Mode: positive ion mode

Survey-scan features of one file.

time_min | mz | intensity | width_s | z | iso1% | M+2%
16.75 | 136.019 | 1.5e1 | 7 | - | - | -
16.75 | 720.722 | 1.4e1 | 6 | - | - | -
16.76 | 482.468 | 3.4e1 | 6 | - | - | -
16.76 | 598.516 | 2.6e1 | 4 | - | - | -
16.76 | 684.641 | 2.6e1 | 4 | - | - | -
16.76 | 584.615 | 2.0e1 | 6 | - | - | -
16.77 | 662.652 | 6.0e1 | 17 | - | - | -
16.77 | 579.568 | 5.2e1 | 7 | - | - | -
16.77 | 607.600 | 5.0e1 | 10 | - | - | -
16.77 | 506.468 | 3.7e1 | 12 | - | - | -
16.77 | 492.459 | 2.6e1 | 7 | - | - | -
16.77 | 575.408 | 2.0e1 | 3 | - | - | -
16.77 | 304.980 | 1.7e1 | 5 | - | - | -
16.77 | 515.434 | 1.6e1 | 6 | - | - | -
16.77 | 870.778 | 1.5e1 | 3 | - | - | -
16.78 | 664.668 | 4.5e1 | 10 | 1 | 59 | -
16.78 | 623.627 | 4.4e1 | 4 | - | - | -
16.78 | 672.645 | 3.9e1 | 6 | - | - | -
16.78 | 645.622 | 2.7e1 | 4 | - | - | -
16.78 | 525.520 | 2.7e1 | 5 | - | - | -
16.78 | 677.669 | 2.6e1 | 5 | - | - | -
16.78 | 702.688 | 2.6e1 | 7 | - | - | -
16.78 | 730.708 | 1.6e1 | 4 | - | - | -
16.79 | 656.605 | 3.7e1 | 6 | - | - | -
16.79 | 649.640 | 3.3e1 | 9 | - | - | -
16.79 | 471.335 | 2.1e1 | 6 | - | - | -
16.79 | 571.580 | 1.5e1 | 6 | - | - | -
16.79 | 630.596 | 5.4e1 | 10 | 1 | 59 | -
16.79 | 586.525 | 4.5e1 | 10 | - | - | -
16.79 | 583.587 | 4.2e1 | 6 | - | - | -
16.79 | 399.307 | 3.4e1 | 6 | - | - | -
16.79 | 547.498 | 2.9e1 | 8 | - | - | -
16.80 | 630.584 | 5.9e1 | 6 | - | - | -
16.80 | 512.517 | 5.4e1 | 12 | - | - | -
16.80 | 676.660 | 4.9e1 | 4 | - | - | -
16.80 | 553.551 | 4.3e1 | 7 | - | - | -
16.80 | 647.625 | 4.2e1 | 13 | - | - | -
16.80 | 532.490 | 3.7e1 | 6 | - | - | -
16.80 | 542.560 | 3.2e1 | 6 | - | - | -
16.80 | 615.563 | 2.1e1 | 5 | - | - | -
16.80 | 758.720 | 1.4e1 | 4 | - | - | -
16.80 | 679.684 | 1.2e1 | 4 | - | - | -
16.80 | 713.649 | 1.1e1 | 7 | - | - | -
16.81 | 391.288 | 4.3e1 | 7 | - | - | -
16.81 | 498.502 | 4.0e1 | 13 | - | - | -
16.81 | 572.514 | 3.7e1 | 8 | - | - | -
16.81 | 523.500 | 2.8e1 | 6 | - | - | -
16.81 | 518.471 | 2.5e1 | 3 | - | - | -
16.81 | 102.126 | 1.6e1 | 11 | - | - | -
16.81 | 515.342 | 1.1e1 | 5 | - | - | -
16.82 | 526.530 | 5.8e1 | 11 | - | - | -
16.82 | 406.327 | 5.3e1 | 5 | - | - | -
16.82 | 609.613 | 4.5e1 | 10 | - | - | -
16.82 | 638.642 | 4.1e1 | 4 | 1 | 52 | -
16.82 | 589.542 | 3.5e1 | 6 | - | - | -
16.82 | 689.666 | 2.0e1 | 5 | - | - | -
16.82 | 217.102 | 1.6e1 | 4 | - | - | -
16.82 | 475.394 | 9.4e0 | 3 | - | - | -
16.83 | 560.517 | 4.7e1 | 12 | - | - | -
16.83 | 534.502 | 4.6e1 | 8 | - | - | -
16.83 | 535.498 | 3.0e1 | 4 | - | - | -
16.83 | 500.512 | 1.9e1 | 7 | - | - | -
16.83 | 468.457 | 1.8e1 | 2 | - | - | -
16.83 | 517.457 | 1.5e1 | 8 | - | - | -
16.83 | 424.396 | 9.1e0 | 3 | - | - | -
16.84 | 532.482 | 3.7e1 | 7 | - | - | -
16.84 | 704.710 | 3.2e1 | 10 | - | - | -
16.84 | 535.490 | 2.9e1 | 6 | - | - | -
16.84 | 516.441 | 2.5e1 | 5 | - | - | -
16.84 | 326.880 | 2.4e1 | 9 | - | - | -
16.84 | 513.528 | 2.0e1 | 4 | - | - | -
16.84 | 545.481 | 1.9e1 | 4 | - | - | -
16.84 | 170.093 | 1.2e1 | 5 | - | - | -
16.84 | 327.233 | 1.1e1 | 5 | - | - | -
16.85 | 549.509 | 3.5e1 | 7 | - | - | -
16.85 | 625.645 | 3.1e1 | 9 | - | - | -
16.85 | 663.469 | 2.3e1 | 8 | - | - | -
16.85 | 495.474 | 2.3e1 | 4 | - | - | -
16.85 | 147.932 | 1.9e1 | 7 | - | - | -
16.85 | 502.427 | 1.7e1 | 5 | - | - | -
16.85 | 671.645 | 1.6e1 | 3 | - | - | -
16.85 | 157.087 | 1.1e1 | 4 | - | - | -
16.85 | 616.578 | 5.9e1 | 12 | - | - | -
16.85 | 539.163 | 5.5e1 | 3 | - | - | -
16.85 | 642.592 | 5.0e1 | 7 | - | - | -
16.85 | 520.482 | 4.7e1 | 7 | - | - | -
16.85 | 591.560 | 4.2e1 | 4 | - | - | -
16.85 | 674.660 | 4.1e1 | 3 | - | - | -
16.85 | 678.675 | 3.9e1 | 6 | - | - | -
16.85 | 561.515 | 2.8e1 | 9 | - | - | -
16.85 | 685.442 | 2.7e1 | 8 | - | - | -
16.85 | 415.280 | 2.3e1 | 4 | - | - | -
16.85 | 149.935 | 1.4e1 | 3 | - | - | -
16.85 | 519.137 | 1.3e1 | 4 | - | - | -
16.85 | 449.342 | 1.0e1 | 4 | - | - | -
16.86 | 551.535 | 4.3e1 | 11 | - | - | -
16.86 | 633.611 | 4.1e1 | 19 | - | - | -
16.86 | 663.658 | 3.3e1 | 3 | - | - | -
16.86 | 480.459 | 2.3e1 | 6 | - | - | -
16.86 | 724.664 | 1.2e1 | 6 | - | - | -
